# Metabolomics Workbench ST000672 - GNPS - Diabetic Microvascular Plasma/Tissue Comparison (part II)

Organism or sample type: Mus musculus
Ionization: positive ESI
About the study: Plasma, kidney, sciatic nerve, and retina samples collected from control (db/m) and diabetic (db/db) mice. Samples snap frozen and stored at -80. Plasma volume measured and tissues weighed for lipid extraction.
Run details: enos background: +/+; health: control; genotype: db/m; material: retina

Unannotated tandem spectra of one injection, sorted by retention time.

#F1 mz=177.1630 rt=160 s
strong (>30%): 98.976 177.164 159.035
medium (5-30%): 158.998 54.989 121.098 121.108 71.953 118.088 119.088 107.090 149.029 95.086
weak (<5%): 93.069

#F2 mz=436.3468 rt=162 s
strong (>30%): 436.352 419.256
medium (5-30%): 391.286 149.023 181.025 271.976
weak (<5%): 401.304 88.113 419.329 363.310 123.115

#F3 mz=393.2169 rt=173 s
strong (>30%): 298.143 376.262 393.217
medium (5-30%): 376.188 149.025 150.027 119.086 151.029 302.184
weak (<5%): 280.137 100.114 279.155 280.160

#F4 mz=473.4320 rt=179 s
strong (>30%): 473.431 88.113
medium (5-30%): 413.268

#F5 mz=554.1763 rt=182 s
strong (>30%): 371.103 355.072 554.171
medium (5-30%): 281.051 223.064 266.998 297.085 537.162 467.240 537.421 207.031 537.140 519.137
weak (<5%): 73.050 341.009

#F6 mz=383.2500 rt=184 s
strong (>30%): 323.225
medium (5-30%): 383.254

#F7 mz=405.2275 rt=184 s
strong (>30%): 405.228
medium (5-30%): 323.220
weak (<5%): 59.063 88.116 345.203 241.029 323.238 165.038 149.022

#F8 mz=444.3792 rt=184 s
strong (>30%): 444.381 324.229
medium (5-30%): 100.112 59.063 323.225 310.211 384.253 427.303 427.368 384.289 309.210 315.175

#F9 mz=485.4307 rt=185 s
strong (>30%): 324.232 485.433 100.113 323.229
medium (5-30%): 425.292 384.255 425.213 342.228 307.246 384.280 381.280 444.255 397.195 83.087 427.311
weak (<5%): 383.262 55.058

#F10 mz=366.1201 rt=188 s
strong (>30%): 279.091 88.114 366.125 223.106
medium (5-30%): 349.294 282.176 349.250 324.201 152.116 349.162 102.135 314.920

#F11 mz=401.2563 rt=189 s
strong (>30%): 323.226
medium (5-30%): 383.247 341.098 383.323 383.277
weak (<5%): 312.300 365.317

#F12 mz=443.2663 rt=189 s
strong (>30%): 323.226
medium (5-30%): 383.246 309.212 425.371

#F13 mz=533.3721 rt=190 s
strong (>30%): 515.464 473.260 59.065 474.261 442.388 275.121 475.276 515.446
medium (5-30%): 475.310 473.312 460.381 175.029 123.117 473.241 472.301 442.369 143.127 143.109 473.192 95.082

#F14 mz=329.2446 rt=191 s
strong (>30%): 329.242
medium (5-30%): 98.983 174.990
weak (<5%): 252.998 176.992 250.998 270.135 311.316 294.206 273.272 312.328 312.296 269.105 80.977

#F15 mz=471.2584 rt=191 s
strong (>30%): 471.253 328.292
medium (5-30%): 436.286 454.301 413.271 327.292 323.225
weak (<5%): 383.278 435.295

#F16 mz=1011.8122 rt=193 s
strong (>30%): 1011.806 667.517
medium (5-30%): 727.547 309.208

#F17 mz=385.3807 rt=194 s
strong (>30%): 324.327 385.378
medium (5-30%): 325.233 59.064 367.326

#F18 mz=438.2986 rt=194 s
strong (>30%): 421.272 169.026
medium (5-30%): 438.299 113.000

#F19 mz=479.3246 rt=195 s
strong (>30%): 88.113 479.325
medium (5-30%): 89.117 59.063

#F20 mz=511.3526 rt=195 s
strong (>30%): 511.352
medium (5-30%): 59.064 451.288 88.113 451.248
weak (<5%): 184.075 370.344 89.116 104.105 391.217 443.252 347.240 128.953 331.213 424.373 102.129 335.122 88.123 451.332 424.220 90.126

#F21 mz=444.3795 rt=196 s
strong (>30%): 444.379 59.064
weak (<5%): 324.232 427.307 315.179 323.224

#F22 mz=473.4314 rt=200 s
strong (>30%): 88.113 473.430 413.266
weak (<5%): 267.135 353.237

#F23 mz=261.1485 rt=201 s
strong (>30%): 98.976 99.980 140.002 141.005
medium (5-30%): 160.034 159.032 201.065 158.998 160.001 201.096 141.045 242.988 200.061 101.950 88.112
weak (<5%): 159.977 220.089 201.033 82.997

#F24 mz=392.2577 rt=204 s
strong (>30%): 149.023 150.027
medium (5-30%): 167.034 280.163 168.037

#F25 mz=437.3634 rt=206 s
strong (>30%): 392.288 149.023 150.027
medium (5-30%): 256.966 419.352 167.034 280.163 168.036
weak (<5%): 279.161 113.133

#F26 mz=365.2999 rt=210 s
strong (>30%): 365.305
weak (<5%): 199.012 264.135 203.051 217.024 88.114 282.144 156.966 305.036 244.915 84.083 180.074 236.136 347.279 59.064 304.896 185.042 347.330 278.149 281.201 348.331 305.001

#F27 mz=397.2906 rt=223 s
strong (>30%): 397.293
medium (5-30%): 285.167 173.043 155.032
weak (<5%): 88.114 338.966 256.963 310.184 310.168 155.050 274.956 337.203 296.201 232.959 214.919 257.252 379.284 339.198 317.889 309.167 296.229 276.966

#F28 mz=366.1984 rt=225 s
strong (>30%): 279.093 88.113 366.202
medium (5-30%): 201.047 223.105 282.175 349.301 324.197 279.128

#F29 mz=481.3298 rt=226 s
strong (>30%): 327.288 88.113
medium (5-30%): 89.116 423.329 420.966 360.975 90.119 413.270 169.025 421.287 463.297 421.264
weak (<5%): 257.005 423.317 394.269

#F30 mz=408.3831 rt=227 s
strong (>30%): 149.023 391.285
medium (5-30%): 167.034 279.160

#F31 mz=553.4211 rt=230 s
strong (>30%): 553.420
medium (5-30%): 59.064 493.224
weak (<5%): 493.253 321.096 413.287 493.183 449.119 493.279 102.125

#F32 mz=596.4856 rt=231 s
strong (>30%): 596.491
medium (5-30%): 102.128
weak (<5%): 102.134 534.283 578.383 536.322 100.111 269.247

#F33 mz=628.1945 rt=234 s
strong (>30%): 371.100 355.070 628.189
medium (5-30%): 445.122 266.998 223.063 429.086 341.016 281.050 297.079 207.032 611.159

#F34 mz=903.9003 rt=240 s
strong (>30%): 886.368 887.372
medium (5-30%): 885.365 888.374 768.291 808.323
weak (<5%): 903.894

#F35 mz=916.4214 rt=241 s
strong (>30%): 885.360
medium (5-30%): 907.353 908.373 767.287
weak (<5%): 902.391 886.374

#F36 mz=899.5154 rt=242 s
strong (>30%): 891.370
medium (5-30%): 899.525 892.375 714.511 890.388
weak (<5%): 428.286

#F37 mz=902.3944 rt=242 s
strong (>30%): 885.366
medium (5-30%): 887.322 767.288 902.393 807.319 886.364 887.541 887.087 689.242 649.211 887.765 886.617

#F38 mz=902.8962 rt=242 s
strong (>30%): 885.365 886.368
medium (5-30%): 767.289 807.321 902.894 768.292
weak (<5%): 689.243 649.212 808.324

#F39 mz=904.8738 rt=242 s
strong (>30%): 887.373 885.367
medium (5-30%): 888.376 904.872 886.370 769.294 809.327

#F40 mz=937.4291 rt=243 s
strong (>30%): 885.365
medium (5-30%): 902.392 937.436
weak (<5%): 767.286

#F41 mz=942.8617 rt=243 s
strong (>30%): 904.342 942.869 885.360
weak (<5%): 934.341 886.335

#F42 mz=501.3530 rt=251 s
strong (>30%): 501.355
medium (5-30%): 413.260
weak (<5%): 428.356 88.114 441.253 148.011 111.094 375.969 484.357 102.127 466.278 149.023 483.342 335.038 484.429 381.202 381.279 321.203 318.906

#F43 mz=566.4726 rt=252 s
strong (>30%): 566.465 88.113
medium (5-30%): 369.347 506.176
weak (<5%): 479.363 479.406 311.296 298.178 548.467 425.343 369.368 525.224 564.541 506.264 149.023 297.182 513.180 549.529 531.395 531.434 531.458 506.241

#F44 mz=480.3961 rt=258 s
strong (>30%): 480.394 88.113
medium (5-30%): 89.117
weak (<5%): 463.372 90.119

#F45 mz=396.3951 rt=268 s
strong (>30%): 59.063 396.393
medium (5-30%): 338.340

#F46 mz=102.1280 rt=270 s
strong (>30%): 102.129 60.048 60.084
weak (<5%): 58.067

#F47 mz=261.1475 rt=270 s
strong (>30%): 98.977
medium (5-30%): 159.033 141.004 99.981 226.116 140.002 201.024 141.042 244.119 159.999 244.162 226.192 177.088 158.994 88.114
weak (<5%): 119.018 201.097

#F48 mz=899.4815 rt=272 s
strong (>30%): 899.486 695.507 503.185
medium (5-30%): 880.515 831.438 693.254 831.413 184.073 697.506 622.509
weak (<5%): 696.508 880.480 882.513

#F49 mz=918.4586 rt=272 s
strong (>30%): 918.464 503.187
medium (5-30%): 831.420
weak (<5%): 733.458

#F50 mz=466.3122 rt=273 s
strong (>30%): 466.310 293.192 371.240 119.088
medium (5-30%): 91.054 449.399 449.428 449.361
weak (<5%): 371.219 449.376 102.131 371.201 88.112

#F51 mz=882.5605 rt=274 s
strong (>30%): 697.510
medium (5-30%): 696.507 695.504

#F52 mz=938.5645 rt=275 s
strong (>30%): 938.568
medium (5-30%): 695.498 880.507
weak (<5%): 697.517 880.577 59.063 696.503 837.448 894.985 184.067 523.151 880.605

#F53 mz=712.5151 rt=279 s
strong (>30%): 712.510
medium (5-30%): 88.111
weak (<5%): 694.492 184.071 710.312 305.275 322.239 571.464 694.866 100.114 613.388 365.252 321.252 634.191 155.010

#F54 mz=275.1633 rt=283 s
strong (>30%): 256.964 154.976 113.951
medium (5-30%): 131.963 98.973 215.032 214.956 88.113 233.142 155.972 196.921 174.013 258.135 257.220 215.003 173.129 257.175 215.122
weak (<5%): 154.997

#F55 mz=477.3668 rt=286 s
strong (>30%): 477.373 59.063
medium (5-30%): 460.265
weak (<5%): 394.228 102.129 394.158 86.099 475.851 88.118 84.081 394.287

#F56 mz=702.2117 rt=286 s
strong (>30%): 702.212 355.071 445.116 371.098 429.089 341.018
medium (5-30%): 281.053 266.998 667.181 223.066 297.088 519.147 184.073
weak (<5%): 515.836 207.034

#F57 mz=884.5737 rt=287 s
strong (>30%): 699.525
medium (5-30%): 698.520 697.515

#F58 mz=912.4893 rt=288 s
strong (>30%): 912.495 696.506 695.495
medium (5-30%): 904.505 697.520 825.510 895.532 877.529 505.191 905.511 723.578 505.209 635.515 385.281
weak (<5%): 903.494 505.221 503.180 835.482 833.459 727.541 904.475 833.372

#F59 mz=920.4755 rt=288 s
strong (>30%): 920.478 505.204
medium (5-30%): 833.445 503.183

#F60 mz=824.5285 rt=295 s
strong (>30%): 695.500 824.529
medium (5-30%): 806.552 807.488
weak (<5%): 385.271

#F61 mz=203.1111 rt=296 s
strong (>30%): 83.000 143.053 101.009 203.111
medium (5-30%): 186.080 102.093 101.949 101.026 119.027 111.001 111.050 161.096 143.021 143.074 109.084 102.128

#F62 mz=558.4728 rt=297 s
strong (>30%): 558.466
medium (5-30%): 88.112 523.454 292.205 540.474 523.427
weak (<5%): 168.139 373.234 100.111 541.415 495.404 149.130 111.113 151.096 541.456 117.089

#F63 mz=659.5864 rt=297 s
strong (>30%): 659.582
medium (5-30%): 642.509 102.130 269.138 601.453
weak (<5%): 88.119
